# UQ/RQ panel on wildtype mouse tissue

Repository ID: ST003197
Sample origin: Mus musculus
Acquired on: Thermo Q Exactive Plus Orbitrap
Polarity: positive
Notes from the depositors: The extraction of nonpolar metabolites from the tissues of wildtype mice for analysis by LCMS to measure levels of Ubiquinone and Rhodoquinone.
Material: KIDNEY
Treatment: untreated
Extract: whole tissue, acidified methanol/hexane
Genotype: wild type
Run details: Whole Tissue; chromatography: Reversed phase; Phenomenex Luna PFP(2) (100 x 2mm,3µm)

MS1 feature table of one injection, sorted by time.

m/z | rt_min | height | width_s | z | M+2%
645.506 | 9.66 | 1.9e4 | 7 | - | -
638.641 | 9.66 | 1.9e4 | 3 | - | -
814.569 | 9.66 | 2.1e4 | 3 | - | -
638.618 | 9.66 | 2.3e4 | 6 | - | -
843.700 | 9.67 | 1.9e4 | 2 | - | -
925.741 | 9.68 | 2.4e4 | 1 | - | -
669.626 | 9.68 | 2.0e4 | 9 | - | -
941.700 | 9.68 | 2.0e4 | 2 | - | -
810.591 | 9.69 | 3.2e4 | 3 | - | -
767.529 | 9.69 | 2.0e4 | 5 | - | -
638.644 | 9.69 | 1.9e4 | 1 | - | -
649.446 | 9.69 | 1.9e4 | 3 | - | -
677.480 | 9.69 | 1.9e4 | 1 | - | -
704.520 | 9.70 | 2.2e4 | 5 | - | -
616.587 | 9.70 | 4.9e4 | 78 | 1 | -
911.717 | 9.70 | 5.5e4 | 1 | - | -
701.403 | 9.70 | 2.6e4 | 1 | - | -
625.393 | 9.70 | 2.2e4 | 2 | - | -
669.420 | 9.70 | 1.9e4 | 6 | - | -
608.387 | 9.70 | 3.8e4 | 1 | - | -
687.436 | 9.70 | 2.2e4 | 1 | - | -
650.437 | 9.70 | 2.0e4 | 1 | - | -
831.577 | 9.70 | 2.0e4 | 2 | - | -
833.604 | 9.71 | 6.7e4 | 2 | - | -
638.655 | 9.71 | 4.9e4 | 2 | 1 | -
696.498 | 9.71 | 4.1e4 | 3 | 1 | -
912.746 | 9.71 | 2.3e4 | 2 | - | -
955.792 | 9.71 | 2.2e4 | 2 | - | -
874.782 | 9.71 | 2.2e4 | 2 | - | -
872.747 | 9.71 | 2.2e4 | 5 | - | -
801.476 | 9.71 | 5.4e4 | 1 | - | -
883.433 | 9.71 | 4.9e4 | 1 | - | -
819.015 | 9.71 | 3.6e4 | 2 | 1 | -
800.999 | 9.71 | 3.4e4 | 2 | - | -
799.013 | 9.71 | 3.3e4 | 2 | - | -
647.502 | 9.71 | 3.0e4 | 6 | - | -
928.496 | 9.71 | 2.9e4 | 2 | - | -
751.529 | 9.71 | 2.6e4 | 1 | - | -
783.992 | 9.71 | 2.2e4 | 1 | - | -
792.998 | 9.71 | 2.0e4 | 1 | - | -
649.435 | 9.71 | 2.0e4 | 1 | - | -
631.510 | 9.71 | 6.3e4 | 3 | 1 | -
980.370 | 9.71 | 6.1e4 | 3 | 1 | -
762.607 | 9.71 | 5.7e4 | 1 | - | -
988.377 | 9.71 | 4.9e4 | 3 | 1 | -
954.776 | 9.71 | 4.7e4 | 6 | - | -
834.466 | 9.71 | 4.6e4 | 3 | - | -
837.462 | 9.71 | 4.4e4 | 1 | - | -
843.442 | 9.71 | 3.7e4 | 1 | 2 | -
603.313 | 9.71 | 3.6e4 | 1 | - | -
817.609 | 9.71 | 3.6e4 | 2 | - | -
799.553 | 9.71 | 3.4e4 | 1 | - | -
795.009 | 9.71 | 3.3e4 | 4 | 1 | -
825.934 | 9.71 | 3.1e4 | 1 | - | -
726.520 | 9.71 | 2.9e4 | 2 | - | -
826.960 | 9.71 | 2.8e4 | 2 | - | -
900.763 | 9.71 | 2.4e4 | 2 | - | -
939.941 | 9.71 | 2.4e4 | 1 | - | -
791.010 | 9.71 | 2.1e4 | 1 | - | -
731.574 | 9.71 | 2.0e4 | 2 | - | -
763.620 | 9.71 | 1.9e4 | 1 | - | -
895.513 | 9.71 | 6.7e4 | 2 | 1 | -
875.457 | 9.71 | 6.0e4 | 2 | - | -
968.338 | 9.71 | 5.8e4 | 1 | - | -
960.360 | 9.71 | 5.7e4 | 2 | 1 | -
809.470 | 9.71 | 5.6e4 | 3 | - | -
921.750 | 9.71 | 5.0e4 | 1 | - | -
796.989 | 9.71 | 4.9e4 | 2 | - | -
844.457 | 9.71 | 4.8e4 | 2 | - | -
854.466 | 9.71 | 4.8e4 | 1 | - | -
948.527 | 9.71 | 4.2e4 | 1 | - | -
902.488 | 9.71 | 4.2e4 | 1 | - | -
850.485 | 9.71 | 4.0e4 | 1 | - | -
858.988 | 9.71 | 3.9e4 | 2 | - | -
862.981 | 9.71 | 2.9e4 | 1 | - | -
868.986 | 9.71 | 2.6e4 | 1 | - | -
902.764 | 9.71 | 2.5e4 | 1 | - | -
787.005 | 9.71 | 2.3e4 | 1 | - | -
886.757 | 9.71 | 2.3e4 | 2 | - | -
804.033 | 9.71 | 2.0e4 | 1 | - | -
779.985 | 9.71 | 2.0e4 | 1 | - | -
862.465 | 9.72 | 5.9e4 | 2 | - | -
889.524 | 9.72 | 4.3e4 | 2 | - | -
804.573 | 9.72 | 4.0e4 | 2 | - | -
972.391 | 9.72 | 3.8e4 | 3 | - | -
866.976 | 9.72 | 3.2e4 | 1 | - | -
822.602 | 9.72 | 3.1e4 | 1 | - | -
838.481 | 9.72 | 3.1e4 | 1 | - | -
898.446 | 9.72 | 2.8e4 | 1 | - | -
720.590 | 9.72 | 2.7e4 | 1 | - | -
811.490 | 9.72 | 2.6e4 | 1 | - | -
811.025 | 9.72 | 2.4e4 | 5 | - | -
647.680 | 9.72 | 2.3e4 | 2 | - | -
993.407 | 9.72 | 1.9e4 | 2 | - | -
886.490 | 9.72 | 5.3e4 | 2 | - | -
977.398 | 9.72 | 4.1e4 | 2 | - | -
838.625 | 9.72 | 2.7e4 | 3 | - | -
835.024 | 9.72 | 2.2e4 | 1 | - | -
901.762 | 9.72 | 1.8e4 | 1 | - | -
969.350 | 9.72 | 6.1e4 | 2 | - | -
